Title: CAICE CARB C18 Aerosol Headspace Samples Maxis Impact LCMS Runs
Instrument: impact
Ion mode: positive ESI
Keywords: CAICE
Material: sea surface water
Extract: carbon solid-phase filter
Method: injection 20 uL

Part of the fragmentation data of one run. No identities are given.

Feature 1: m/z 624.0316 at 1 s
622.0287 | 1.00
540.0037 | 0.14
477.9888 | 0.05
558.0145 | 0.04
393.9706 | 0.03
455.9868 | 0.03
475.9922 | 0.03
413.9777 | 0.03
351.9627 | 0.02

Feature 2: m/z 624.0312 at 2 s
622.0287 | 1.00
540.0038 | 0.13
477.9881 | 0.05
558.0149 | 0.04
475.9925 | 0.03
393.9699 | 0.03
455.9854 | 0.03
624.0306 | 0.02

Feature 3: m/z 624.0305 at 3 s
622.0289 | 1.00
540.0049 | 0.12
477.9883 | 0.05
558.0164 | 0.04
475.9928 | 0.03
393.9699 | 0.03
624.0334 | 0.02

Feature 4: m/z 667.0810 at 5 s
622.0275 | 1.00
623.0301 | 0.15
540.0079 | 0.11
541.0096 | 0.03
624.0316 | 0.03
477.9779 | 0.03
558.0308 | 0.03
455.9933 | 0.03
475.9870 | 0.03
458.0243 | 0.02
572.1146 | 0.02
592.2459 | 0.02
416.9546 | 0.02
310.9259 | 0.02

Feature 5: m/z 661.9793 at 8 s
622.0255 | 1.00
243.2905 | 0.11
418.8899 | 0.10
559.0959 | 0.09
524.1832 | 0.09
487.8586 | 0.09
518.7750 | 0.09
659.0049 | 0.09
475.8507 | 0.08
541.6354 | 0.08
446.8703 | 0.08
349.9550 | 0.08
477.9655 | 0.08
484.8546 | 0.08

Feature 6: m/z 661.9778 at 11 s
622.0247 | 1.00
659.9647 | 0.13
285.9406 | 0.11
622.1183 | 0.10
503.8739 | 0.10
543.6873 | 0.08
522.8909 | 0.08
601.7885 | 0.08
563.8168 | 0.08
455.9959 | 0.08
590.2154 | 0.07
605.9371 | 0.07
403.8589 | 0.07
413.9807 | 0.07

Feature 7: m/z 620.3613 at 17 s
540.0057 | 1.00
477.9865 | 0.40
558.0140 | 0.35
393.9695 | 0.24
455.9873 | 0.20
475.9954 | 0.18
415.9711 | 0.16
413.9775 | 0.15
331.9536 | 0.14
541.0092 | 0.14
351.9601 | 0.10
289.9410 | 0.09
353.9604 | 0.08
457.9783 | 0.07

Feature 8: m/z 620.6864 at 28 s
540.0043 | 1.00
477.9877 | 0.42
558.0150 | 0.35
393.9702 | 0.23
475.9926 | 0.23
455.9889 | 0.22
415.9720 | 0.16
331.9551 | 0.16
413.9750 | 0.14
541.0039 | 0.14
289.9456 | 0.07
333.9470 | 0.07
351.9623 | 0.07
269.9364 | 0.06

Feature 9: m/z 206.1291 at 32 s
159.0920 | 1.00
177.1051 | 0.71
131.0615 | 0.24
159.0305 | 0.24
160.0959 | 0.23
171.0922 | 0.20
145.0760 | 0.17
146.0703 | 0.15
206.1279 | 0.14
119.0677 | 0.14
148.1179 | 0.13
175.0897 | 0.12
188.1167 | 0.12
122.8578 | 0.11

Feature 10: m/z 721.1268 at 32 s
622.0267 | 1.00
623.0251 | 0.33
100.1115 | 0.33
540.0183 | 0.20
622.1118 | 0.11
624.0320 | 0.09
101.1148 | 0.08
622.7990 | 0.06
354.9503 | 0.06
58.9670 | 0.05
622.3376 | 0.05
477.9867 | 0.05
99.8698 | 0.05
310.9265 | 0.05

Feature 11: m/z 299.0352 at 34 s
198.9941 | 1.00
208.9902 | 0.44
200.9926 | 0.27
210.9877 | 0.24
199.9979 | 0.18
299.0387 | 0.18
119.0591 | 0.09
200.0355 | 0.08
97.0032 | 0.07
58.0816 | 0.07
209.9924 | 0.06
112.1158 | 0.06
201.9946 | 0.06
198.8812 | 0.06

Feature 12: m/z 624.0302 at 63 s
622.0288 | 1.00
540.0053 | 0.11
477.9890 | 0.04
393.9700 | 0.04
558.0149 | 0.03
475.9918 | 0.03
455.9858 | 0.03
624.0298 | 0.02

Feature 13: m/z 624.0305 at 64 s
622.0287 | 1.00
540.0046 | 0.13
477.9893 | 0.05
558.0144 | 0.04
455.9861 | 0.03
393.9705 | 0.03
541.0067 | 0.02
475.9922 | 0.02
624.0319 | 0.02

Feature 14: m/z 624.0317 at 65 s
622.0286 | 1.00
540.0049 | 0.12
477.9876 | 0.04
558.0146 | 0.04
393.9709 | 0.03
624.0320 | 0.03
475.9945 | 0.02
455.9872 | 0.02

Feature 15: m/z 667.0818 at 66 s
622.0272 | 1.00
623.0300 | 0.29
539.9927 | 0.10
626.6790 | 0.08
624.0364 | 0.07
623.0859 | 0.07
470.2966 | 0.07
148.9827 | 0.06
557.9940 | 0.06
621.6415 | 0.05
178.8269 | 0.05
391.0343 | 0.05
396.0045 | 0.05
413.9347 | 0.05

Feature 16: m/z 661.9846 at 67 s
622.0239 | 1.00
563.8112 | 0.14
540.0039 | 0.13
582.8948 | 0.12
586.7895 | 0.12
476.8480 | 0.10
499.8194 | 0.10
587.6761 | 0.10
426.5054 | 0.09
398.9540 | 0.08
325.7978 | 0.08
343.8545 | 0.08
416.9866 | 0.08
360.8629 | 0.07

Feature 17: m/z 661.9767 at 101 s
622.0275 | 1.00
322.9974 | 0.13
540.0133 | 0.12
438.8606 | 0.11
542.2552 | 0.11
161.0124 | 0.10
466.3295 | 0.10
510.8115 | 0.10
311.8628 | 0.10
342.9410 | 0.10
556.1513 | 0.10
542.1580 | 0.10
532.7355 | 0.09
549.0555 | 0.09

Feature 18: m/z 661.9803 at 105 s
622.0244 | 1.00
306.1199 | 0.14
222.9739 | 0.12
470.9250 | 0.12
373.9669 | 0.12
403.8068 | 0.12
541.6859 | 0.12
489.9026 | 0.12
559.8198 | 0.12
332.8927 | 0.11
455.9745 | 0.11
622.1677 | 0.11
556.8784 | 0.11
237.9172 | 0.11

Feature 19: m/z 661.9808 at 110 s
622.0255 | 1.00
622.1138 | 0.11
455.9872 | 0.10
189.0500 | 0.10
220.7673 | 0.10
352.9443 | 0.10
191.0264 | 0.09
478.8437 | 0.09
521.8771 | 0.09
623.0211 | 0.09
398.8948 | 0.08
274.9189 | 0.08
477.9825 | 0.08
518.8742 | 0.08

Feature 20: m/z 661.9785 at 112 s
622.0217 | 1.00
540.0070 | 0.20
454.2817 | 0.17
527.1141 | 0.15
291.8789 | 0.15
301.2339 | 0.14
532.8868 | 0.14
140.9698 | 0.13
290.9250 | 0.13
512.9214 | 0.13
413.9835 | 0.12
501.1060 | 0.12
244.1097 | 0.12
558.0097 | 0.11

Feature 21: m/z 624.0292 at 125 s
622.0291 | 1.00
540.0046 | 0.11
477.9893 | 0.05
558.0138 | 0.03
475.9915 | 0.02
393.9697 | 0.02
455.9865 | 0.02

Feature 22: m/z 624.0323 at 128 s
622.0291 | 1.00
540.0055 | 0.11
477.9897 | 0.04
558.0127 | 0.03
455.9883 | 0.03
475.9920 | 0.03
393.9713 | 0.03
624.0315 | 0.03
415.9725 | 0.02

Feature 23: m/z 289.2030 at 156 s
243.1496 | 1.00
260.1782 | 0.75
215.1563 | 0.30
289.2049 | 0.24
244.1529 | 0.23
132.0676 | 0.20
145.0779 | 0.18
255.1513 | 0.16
131.0592 | 0.10
261.1784 | 0.10
272.1724 | 0.08
216.1573 | 0.08
133.0721 | 0.07
213.1363 | 0.06

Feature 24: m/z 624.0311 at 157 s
622.0298 | 1.00
540.0053 | 0.12
477.9887 | 0.04
558.0148 | 0.04
393.9693 | 0.03
475.9925 | 0.02

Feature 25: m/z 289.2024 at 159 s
255.1492 | 1.00
273.1618 | 0.66
243.1478 | 0.51
213.1389 | 0.44
145.0785 | 0.42
198.1172 | 0.32
260.1750 | 0.24
133.0763 | 0.23
132.0690 | 0.21
183.0919 | 0.19
197.1082 | 0.16
273.2008 | 0.14
254.2324 | 0.13
201.1335 | 0.12

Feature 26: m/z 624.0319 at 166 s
622.0289 | 1.00
540.0045 | 0.10
477.9880 | 0.04
558.0129 | 0.03
624.0309 | 0.03
393.9706 | 0.02

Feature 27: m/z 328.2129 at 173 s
328.2155 | 1.00
272.1757 | 0.84
255.1489 | 0.49
256.1477 | 0.19
311.1814 | 0.18
223.1375 | 0.16
203.8443 | 0.15
159.0945 | 0.13
284.1615 | 0.11
95.9950 | 0.11
189.1158 | 0.11
286.1931 | 0.11
145.0673 | 0.10
257.1642 | 0.10

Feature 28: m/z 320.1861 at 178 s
291.1630 | 1.00
292.1643 | 0.31
248.1055 | 0.22
249.1095 | 0.20
235.1012 | 0.16
275.1334 | 0.15
303.1532 | 0.14
247.0901 | 0.14
276.0975 | 0.13
132.0608 | 0.12
291.2119 | 0.12
247.1298 | 0.12
274.1364 | 0.11
185.0659 | 0.10

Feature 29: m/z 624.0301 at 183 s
622.0288 | 1.00
540.0045 | 0.12
477.9890 | 0.04
558.0156 | 0.04
393.9703 | 0.02
475.9896 | 0.02
455.9863 | 0.02
541.0071 | 0.02
624.0316 | 0.02

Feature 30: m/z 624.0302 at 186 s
622.0286 | 1.00
540.0047 | 0.13
477.9904 | 0.03
558.0161 | 0.03
393.9738 | 0.03
455.9850 | 0.02
624.0333 | 0.02
475.9932 | 0.02
413.9768 | 0.02

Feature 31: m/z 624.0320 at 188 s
622.0292 | 1.00
540.0054 | 0.10
477.9876 | 0.04
558.0177 | 0.03
393.9696 | 0.02
475.9932 | 0.02
624.0314 | 0.02

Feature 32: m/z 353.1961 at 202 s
211.0989 | 1.00
212.1010 | 0.20
236.1106 | 0.18
125.0935 | 0.09
156.0479 | 0.09
251.1332 | 0.09
198.9988 | 0.09
312.0529 | 0.08
271.0196 | 0.08
237.1077 | 0.08
265.1365 | 0.07
210.1078 | 0.07
337.2392 | 0.07
315.1022 | 0.07

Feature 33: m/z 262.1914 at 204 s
133.0767 | 1.00
243.1493 | 0.19
215.1532 | 0.13
244.1931 | 0.12
145.0780 | 0.12
159.0881 | 0.11
227.1602 | 0.11
130.1248 | 0.11
122.9547 | 0.11
132.0642 | 0.10
219.1691 | 0.10
95.0970 | 0.09
98.9734 | 0.09
185.1038 | 0.09

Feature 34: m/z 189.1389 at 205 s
132.0687 | 1.00
189.1412 | 0.76
131.0608 | 0.28
145.0755 | 0.10
133.0760 | 0.09
119.0595 | 0.07
160.1134 | 0.06
146.0835 | 0.06
104.0505 | 0.05
174.1253 | 0.04
132.0426 | 0.04
105.0730 | 0.04
120.0548 | 0.04
110.9397 | 0.04

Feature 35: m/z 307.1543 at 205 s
307.1556 | 1.00
289.1481 | 0.47
211.1031 | 0.24
236.1066 | 0.23
221.0779 | 0.20
247.0975 | 0.19
305.1539 | 0.17
260.1063 | 0.16
145.0794 | 0.14
73.0913 | 0.13
234.1032 | 0.13
132.0734 | 0.13
235.2048 | 0.13
248.1407 | 0.12

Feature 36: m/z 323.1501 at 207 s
236.1073 | 1.00
323.1515 | 0.70
235.0975 | 0.56
250.1209 | 0.25
237.1079 | 0.24
248.1081 | 0.21
234.0930 | 0.20
308.1265 | 0.15
294.1107 | 0.13
221.0869 | 0.13
305.1346 | 0.12
246.1010 | 0.11
210.0999 | 0.10
222.0785 | 0.09

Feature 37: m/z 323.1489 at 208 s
236.1072 | 1.00
323.1501 | 0.78
237.1134 | 0.32
250.1259 | 0.29
238.1262 | 0.19
221.0921 | 0.18
234.0892 | 0.16
308.1246 | 0.11
262.1265 | 0.11
305.1396 | 0.11
203.1224 | 0.10
251.1176 | 0.10
119.0590 | 0.10
185.0471 | 0.10

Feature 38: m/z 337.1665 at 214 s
236.1078 | 1.00
337.1690 | 0.61
235.0989 | 0.30
237.1094 | 0.28
322.1415 | 0.26
221.0823 | 0.19
335.1275 | 0.16
247.1025 | 0.11
279.1594 | 0.09
145.0819 | 0.08
276.1397 | 0.08
169.1031 | 0.07
260.1322 | 0.07
234.0810 | 0.06

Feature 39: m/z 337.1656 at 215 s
236.1050 | 1.00
337.1665 | 0.67
235.1030 | 0.29
221.0775 | 0.25
237.1076 | 0.24
335.1299 | 0.23
247.1003 | 0.17
276.1393 | 0.16
322.1408 | 0.16
258.0900 | 0.10
323.1434 | 0.10
250.0910 | 0.10
207.1053 | 0.09
302.1361 | 0.09

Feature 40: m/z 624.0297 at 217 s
622.0284 | 1.00
540.0060 | 0.14
558.0142 | 0.04
477.9871 | 0.04
393.9713 | 0.03
475.9927 | 0.03
624.0308 | 0.03
455.9890 | 0.02
415.9748 | 0.02
413.9774 | 0.02

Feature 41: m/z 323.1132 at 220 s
250.0851 | 1.00
251.0936 | 0.71
264.1037 | 0.20
252.0963 | 0.19
305.1101 | 0.19
263.0910 | 0.15
321.1295 | 0.10
288.0791 | 0.09
253.1146 | 0.08
308.0947 | 0.08
224.7625 | 0.08
211.0877 | 0.07
222.0963 | 0.07
186.7743 | 0.07

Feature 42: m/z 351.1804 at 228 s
236.1064 | 1.00
351.1809 | 0.79
237.1127 | 0.34
235.0983 | 0.26
336.1541 | 0.16
250.1243 | 0.14
238.1172 | 0.11
186.9944 | 0.11
349.1875 | 0.11
335.2447 | 0.10
270.0581 | 0.09
168.0702 | 0.09
244.1661 | 0.09
313.2413 | 0.09

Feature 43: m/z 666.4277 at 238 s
622.0264 | 1.00
622.1089 | 0.26
623.0286 | 0.20
624.0220 | 0.20
539.9937 | 0.19
576.9820 | 0.14
366.9254 | 0.13
481.1143 | 0.11
133.0841 | 0.10
583.7124 | 0.10
277.0961 | 0.10
439.2531 | 0.10
517.7524 | 0.10
267.0796 | 0.10

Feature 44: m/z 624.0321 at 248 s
622.0284 | 1.00
540.0071 | 0.12
477.9901 | 0.07
558.0156 | 0.06
541.0064 | 0.03
393.9719 | 0.03
475.9931 | 0.03
455.9886 | 0.03
413.9754 | 0.02
624.0320 | 0.02
311.9540 | 0.02

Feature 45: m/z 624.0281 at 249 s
622.0295 | 1.00
540.0046 | 0.13
477.9883 | 0.04
393.9710 | 0.03
558.0157 | 0.03
475.9953 | 0.02
415.9739 | 0.02
624.0302 | 0.02
455.9892 | 0.02

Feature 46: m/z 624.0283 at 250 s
622.0278 | 1.00
540.0057 | 0.11
477.9872 | 0.05
558.0145 | 0.04
624.0330 | 0.03
393.9684 | 0.02
475.9937 | 0.02

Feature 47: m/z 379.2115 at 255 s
236.1049 | 1.00
379.2143 | 0.74
221.0795 | 0.15
237.1112 | 0.11
235.0999 | 0.11
364.1928 | 0.09
196.0832 | 0.08
361.2007 | 0.08
257.1994 | 0.06
169.0617 | 0.06
198.0715 | 0.06
319.1855 | 0.06
197.0995 | 0.06
247.0988 | 0.06

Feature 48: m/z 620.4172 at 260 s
540.0056 | 1.00
477.9904 | 0.40
558.0162 | 0.32
475.9961 | 0.25
393.9716 | 0.23
455.9880 | 0.19
541.0098 | 0.16
331.9542 | 0.16
415.9749 | 0.16
413.9768 | 0.14
351.9643 | 0.11
457.9837 | 0.11
333.9514 | 0.10
291.9367 | 0.09

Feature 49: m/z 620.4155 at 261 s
540.0053 | 1.00
477.9881 | 0.40
558.0164 | 0.38
393.9723 | 0.32
455.9863 | 0.29
475.9939 | 0.21
415.9723 | 0.14
331.9550 | 0.13
457.9801 | 0.13
413.9770 | 0.12
541.0038 | 0.10
289.9410 | 0.10
395.9668 | 0.09
351.9596 | 0.09

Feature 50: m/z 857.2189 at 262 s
219.1756 | 1.00
622.0272 | 0.28
220.1784 | 0.18
623.0311 | 0.04
221.1818 | 0.04
203.1432 | 0.03
203.1655 | 0.03
89.0940 | 0.02

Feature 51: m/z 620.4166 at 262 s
540.0073 | 1.00
558.0159 | 0.37
477.9888 | 0.28
475.9958 | 0.26
393.9698 | 0.24
455.9850 | 0.20
331.9520 | 0.19
415.9728 | 0.17
541.0071 | 0.15
413.9806 | 0.13
289.9443 | 0.12
290.9275 | 0.10
602.0275 | 0.08
395.9652 | 0.07

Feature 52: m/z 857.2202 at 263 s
219.1761 | 1.00
220.1803 | 0.19
622.0277 | 0.16
623.0382 | 0.04
539.9945 | 0.03
203.1595 | 0.03
221.1887 | 0.03
119.0915 | 0.02
105.1321 | 0.02
323.2375 | 0.02
733.5288 | 0.02
627.1392 | 0.02
203.1489 | 0.02
586.8972 | 0.02

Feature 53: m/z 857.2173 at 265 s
219.1750 | 1.00
622.0212 | 0.40
220.1786 | 0.19
546.2644 | 0.10
594.8291 | 0.10
382.9109 | 0.09
854.5579 | 0.09
646.7911 | 0.08
104.9935 | 0.08
300.0864 | 0.08
135.0025 | 0.08
221.1803 | 0.08
316.9654 | 0.08
708.3978 | 0.08

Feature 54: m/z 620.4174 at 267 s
540.0045 | 1.00
477.9898 | 0.53
558.0131 | 0.31
475.9944 | 0.29
455.9862 | 0.23
393.9698 | 0.23
413.9759 | 0.18
541.0079 | 0.15
331.9568 | 0.12
353.9524 | 0.11
289.9447 | 0.10
415.9733 | 0.10
373.9642 | 0.10
349.9664 | 0.07

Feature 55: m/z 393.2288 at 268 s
236.1055 | 1.00
393.2310 | 0.98
378.2035 | 0.17
279.1619 | 0.15
337.1516 | 0.13
166.1679 | 0.12
221.0809 | 0.12
274.1873 | 0.12
360.4220 | 0.11
140.1072 | 0.11
271.1887 | 0.11
251.0876 | 0.11
277.1494 | 0.11
333.2156 | 0.10

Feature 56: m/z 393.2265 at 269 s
236.1078 | 1.00
393.2262 | 0.97
237.1141 | 0.35
378.2119 | 0.28
235.0977 | 0.22
232.0893 | 0.17
379.1998 | 0.17
221.0809 | 0.16
375.2283 | 0.15
279.1724 | 0.15
278.1543 | 0.14
134.0978 | 0.14
273.1933 | 0.13
54.9880 | 0.13

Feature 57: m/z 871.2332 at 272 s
233.1910 | 1.00
622.0312 | 0.22
234.1933 | 0.14
647.7875 | 0.07
235.9159 | 0.07
262.9780 | 0.07
516.8658 | 0.07
746.9023 | 0.07
158.9678 | 0.07
386.7962 | 0.07
665.9353 | 0.06
758.6705 | 0.06
55.9656 | 0.06
426.8351 | 0.06

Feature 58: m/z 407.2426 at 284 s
407.2451 | 1.00
236.1062 | 0.68
392.2258 | 0.21
391.2873 | 0.20
237.1179 | 0.19
167.0073 | 0.14
178.0518 | 0.14
389.2389 | 0.12
292.2602 | 0.12
221.0752 | 0.11
288.8673 | 0.11
238.1264 | 0.11
345.3950 | 0.11
190.1210 | 0.10

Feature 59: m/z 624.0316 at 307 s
622.0285 | 1.00
540.0062 | 0.11
477.9885 | 0.06
558.0162 | 0.04
393.9700 | 0.03
455.9873 | 0.03
475.9911 | 0.03
415.9702 | 0.02
624.0375 | 0.02
413.9771 | 0.02

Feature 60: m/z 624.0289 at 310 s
622.0287 | 1.00
540.0059 | 0.16
477.9886 | 0.07
558.0182 | 0.05
475.9937 | 0.04
393.9726 | 0.03
624.0341 | 0.03
455.9888 | 0.02
541.0126 | 0.02
413.9769 | 0.02
415.9717 | 0.02
331.9544 | 0.02

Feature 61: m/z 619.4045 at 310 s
540.0050 | 1.00
558.0173 | 0.41
393.9719 | 0.35
477.9882 | 0.31
475.9981 | 0.22
455.9865 | 0.18
331.9551 | 0.16
415.9713 | 0.16
351.9599 | 0.13
413.9752 | 0.12
353.9500 | 0.09
291.9417 | 0.08
541.0088 | 0.08
289.9443 | 0.08

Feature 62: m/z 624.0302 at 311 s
622.0287 | 1.00
540.0044 | 0.11
477.9889 | 0.05
475.9946 | 0.04
558.0179 | 0.04
393.9713 | 0.04
413.9767 | 0.03
624.0330 | 0.02
541.0147 | 0.02

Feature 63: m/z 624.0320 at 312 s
622.0291 | 1.00
540.0043 | 0.13
558.0172 | 0.05
477.9872 | 0.05
475.9924 | 0.05
455.9859 | 0.03
624.0298 | 0.03
413.9751 | 0.03
393.9703 | 0.03
351.9585 | 0.02

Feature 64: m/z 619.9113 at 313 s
540.0071 | 1.00
558.0131 | 0.40
477.9867 | 0.39
415.9742 | 0.29
475.9929 | 0.25
413.9768 | 0.21
351.9568 | 0.21
393.9730 | 0.16
353.9572 | 0.15
289.9453 | 0.15
455.9892 | 0.14
331.9565 | 0.13
290.9286 | 0.12
457.9853 | 0.11

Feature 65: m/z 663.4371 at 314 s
622.0242 | 1.00
623.0361 | 0.19
175.1161 | 0.16
155.1031 | 0.14
347.0119 | 0.14
147.1040 | 0.13
431.8251 | 0.13
191.1410 | 0.12
323.1483 | 0.12
540.0198 | 0.12
339.2657 | 0.11
333.9393 | 0.11
437.8792 | 0.11
544.8296 | 0.11

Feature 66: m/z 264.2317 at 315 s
264.2354 | 1.00
146.0945 | 0.14
249.2448 | 0.13
248.1472 | 0.12
67.0077 | 0.10
131.0552 | 0.10
219.1753 | 0.10
170.1736 | 0.04

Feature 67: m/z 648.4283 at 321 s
622.0264 | 1.00
393.9586 | 0.18
348.8923 | 0.12
523.2647 | 0.11
540.0162 | 0.11
622.1557 | 0.11
244.2097 | 0.11
194.1396 | 0.10
206.1364 | 0.10
233.0963 | 0.10
103.0710 | 0.10
559.6892 | 0.09
480.9575 | 0.09
485.7445 | 0.09

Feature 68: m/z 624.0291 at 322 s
622.0291 | 1.00
540.0062 | 0.14
477.9875 | 0.06
393.9721 | 0.04
455.9855 | 0.04
558.0167 | 0.03
475.9948 | 0.03
624.0316 | 0.03
413.9775 | 0.03
541.0045 | 0.02

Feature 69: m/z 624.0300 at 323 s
622.0291 | 1.00
540.0053 | 0.12
477.9872 | 0.05
558.0150 | 0.04
475.9974 | 0.04
393.9706 | 0.03
624.0372 | 0.03
455.9879 | 0.03
331.9547 | 0.02
415.9747 | 0.02

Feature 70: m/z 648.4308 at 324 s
622.0259 | 1.00
558.0159 | 0.15
540.0103 | 0.12
326.8802 | 0.11
455.9953 | 0.11
418.8580 | 0.10
401.0115 | 0.10
286.8465 | 0.10
461.3287 | 0.10
478.0034 | 0.10
103.0728 | 0.10
158.0841 | 0.09
217.0989 | 0.09
147.1057 | 0.09

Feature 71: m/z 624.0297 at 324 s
622.0284 | 1.00
540.0044 | 0.12
558.0151 | 0.05
477.9883 | 0.04
393.9706 | 0.04
475.9931 | 0.04
455.9887 | 0.03
624.0329 | 0.03
331.9506 | 0.02
457.9808 | 0.02

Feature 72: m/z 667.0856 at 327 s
622.0353 | 1.00
623.0281 | 0.39
624.0445 | 0.24
262.9797 | 0.19
477.9887 | 0.18
297.9582 | 0.15
109.0814 | 0.15
124.0820 | 0.14
455.9758 | 0.14
288.9824 | 0.14
156.9860 | 0.14
161.0255 | 0.14
226.8753 | 0.13
301.2141 | 0.12

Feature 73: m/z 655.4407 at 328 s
622.0287 | 1.00
623.0285 | 0.41
540.0031 | 0.11
477.9836 | 0.10
541.0096 | 0.09
558.0221 | 0.09
372.2815 | 0.08
147.1081 | 0.08
620.1967 | 0.08
146.0896 | 0.07
494.0144 | 0.07
541.9880 | 0.07
265.0979 | 0.07
235.1623 | 0.06

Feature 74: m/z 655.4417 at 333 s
622.0306 | 1.00
623.0400 | 0.25
540.0146 | 0.16
344.9886 | 0.10
475.9925 | 0.10
558.0117 | 0.08
103.0743 | 0.08
477.9938 | 0.07
622.1829 | 0.06
540.0565 | 0.06
104.9895 | 0.05
262.9235 | 0.05
388.8446 | 0.05
622.8330 | 0.05

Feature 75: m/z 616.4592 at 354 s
540.0093 | 1.00
393.9712 | 0.73
423.2446 | 0.52
140.1027 | 0.51
374.8992 | 0.51
127.9933 | 0.50
175.1350 | 0.50
395.9706 | 0.49
117.0937 | 0.48
192.1280 | 0.48
233.1421 | 0.48
325.9069 | 0.48
290.9464 | 0.47
310.9234 | 0.45

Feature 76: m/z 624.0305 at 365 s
622.0290 | 1.00
540.0060 | 0.10
477.9904 | 0.05
393.9710 | 0.04
541.0103 | 0.04
558.0115 | 0.03
624.0345 | 0.03
455.9848 | 0.02
475.9960 | 0.02
413.9789 | 0.02
415.9762 | 0.02

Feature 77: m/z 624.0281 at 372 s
622.0291 | 1.00
540.0060 | 0.15
477.9945 | 0.06
558.0190 | 0.06
475.9943 | 0.04
393.9706 | 0.04
413.9796 | 0.03
331.9540 | 0.03
624.0330 | 0.03
541.0079 | 0.03
415.9719 | 0.03
455.9874 | 0.03
351.9648 | 0.02
457.9867 | 0.02

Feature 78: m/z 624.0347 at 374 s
622.0280 | 1.00
540.0058 | 0.11
477.9916 | 0.05
558.0176 | 0.05
475.9915 | 0.03
624.0341 | 0.03
393.9697 | 0.02

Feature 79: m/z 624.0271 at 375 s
622.0287 | 1.00
540.0061 | 0.10
477.9890 | 0.05
393.9739 | 0.04
475.9889 | 0.03
455.9848 | 0.03
413.9795 | 0.03
558.0175 | 0.03
624.0300 | 0.02

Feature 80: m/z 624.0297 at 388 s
622.0292 | 1.00
540.0045 | 0.12
477.9926 | 0.05
558.0159 | 0.04
475.9912 | 0.04
415.9698 | 0.04
455.9888 | 0.03
393.9724 | 0.03
624.0332 | 0.02

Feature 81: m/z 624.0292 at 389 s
622.0289 | 1.00
540.0059 | 0.14
477.9890 | 0.05
558.0162 | 0.04
413.9772 | 0.03
393.9696 | 0.03
541.0099 | 0.03
475.9932 | 0.03
455.9855 | 0.03
624.0316 | 0.02
415.9754 | 0.02
331.9596 | 0.02

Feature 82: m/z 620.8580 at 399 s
540.0060 | 1.00
477.9904 | 0.49
558.0145 | 0.37
475.9945 | 0.29
393.9714 | 0.26
541.0023 | 0.25
455.9898 | 0.22
415.9698 | 0.17
413.9784 | 0.14
333.9552 | 0.13
291.9434 | 0.12
351.9625 | 0.12
289.9435 | 0.11
353.9546 | 0.11

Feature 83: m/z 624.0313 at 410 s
622.0284 | 1.00
540.0052 | 0.12
477.9896 | 0.08
558.0149 | 0.05
475.9959 | 0.04
393.9719 | 0.04
455.9896 | 0.03
415.9728 | 0.02
413.9781 | 0.02
351.9594 | 0.02
624.0326 | 0.02

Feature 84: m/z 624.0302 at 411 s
622.0286 | 1.00
540.0059 | 0.12
477.9904 | 0.07
393.9708 | 0.05
558.0154 | 0.05
455.9877 | 0.04
475.9955 | 0.03
331.9554 | 0.03
624.0339 | 0.03
413.9798 | 0.03
351.9620 | 0.02

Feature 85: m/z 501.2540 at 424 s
501.2568 | 1.00
159.0800 | 0.21
223.0655 | 0.13
338.9615 | 0.13
254.9719 | 0.13
104.9906 | 0.12
289.9091 | 0.10
269.0070 | 0.09
199.1869 | 0.09
188.9438 | 0.09
191.1010 | 0.08
147.0815 | 0.08
441.2339 | 0.08
163.1139 | 0.07

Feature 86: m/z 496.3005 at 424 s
201.0872 | 1.00
159.0783 | 0.65
202.0900 | 0.30
219.0963 | 0.29
307.1296 | 0.22
107.0466 | 0.22
219.1744 | 0.21
141.0661 | 0.20
262.9833 | 0.19
202.1191 | 0.18
325.1418 | 0.18
163.1266 | 0.17
205.1162 | 0.14
367.1746 | 0.14

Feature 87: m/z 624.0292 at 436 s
622.0289 | 1.00
540.0063 | 0.12
477.9917 | 0.04
558.0203 | 0.03
475.9915 | 0.03
413.9828 | 0.03
624.0290 | 0.03
478.9914 | 0.02
331.9576 | 0.02

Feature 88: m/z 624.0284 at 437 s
622.0291 | 1.00
540.0052 | 0.11
477.9900 | 0.05
558.0207 | 0.04
455.9863 | 0.04
415.9756 | 0.03
393.9715 | 0.03
475.9951 | 0.03
540.9999 | 0.03
413.9778 | 0.02
289.9409 | 0.02

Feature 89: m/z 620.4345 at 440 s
540.0028 | 1.00
558.0157 | 0.56
393.9753 | 0.37
477.9894 | 0.36
455.9853 | 0.27
413.9752 | 0.24
475.9939 | 0.21
541.0113 | 0.20
331.9512 | 0.19
415.9722 | 0.15
395.9637 | 0.14
371.9719 | 0.13
269.9422 | 0.12
164.9643 | 0.12

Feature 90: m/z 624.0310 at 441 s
622.0289 | 1.00
540.0053 | 0.16
558.0187 | 0.04
477.9905 | 0.03
455.9857 | 0.03
415.9722 | 0.03
331.9506 | 0.03
393.9689 | 0.03
475.9976 | 0.03
413.9821 | 0.02
541.0062 | 0.02
624.0328 | 0.02

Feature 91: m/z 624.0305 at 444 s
622.0298 | 1.00
540.0065 | 0.11
558.0157 | 0.06
477.9891 | 0.05
475.9939 | 0.04
541.0078 | 0.03
455.9819 | 0.03
393.9718 | 0.03
478.9841 | 0.03
413.9729 | 0.03
624.0285 | 0.03
331.9593 | 0.02
415.9797 | 0.02
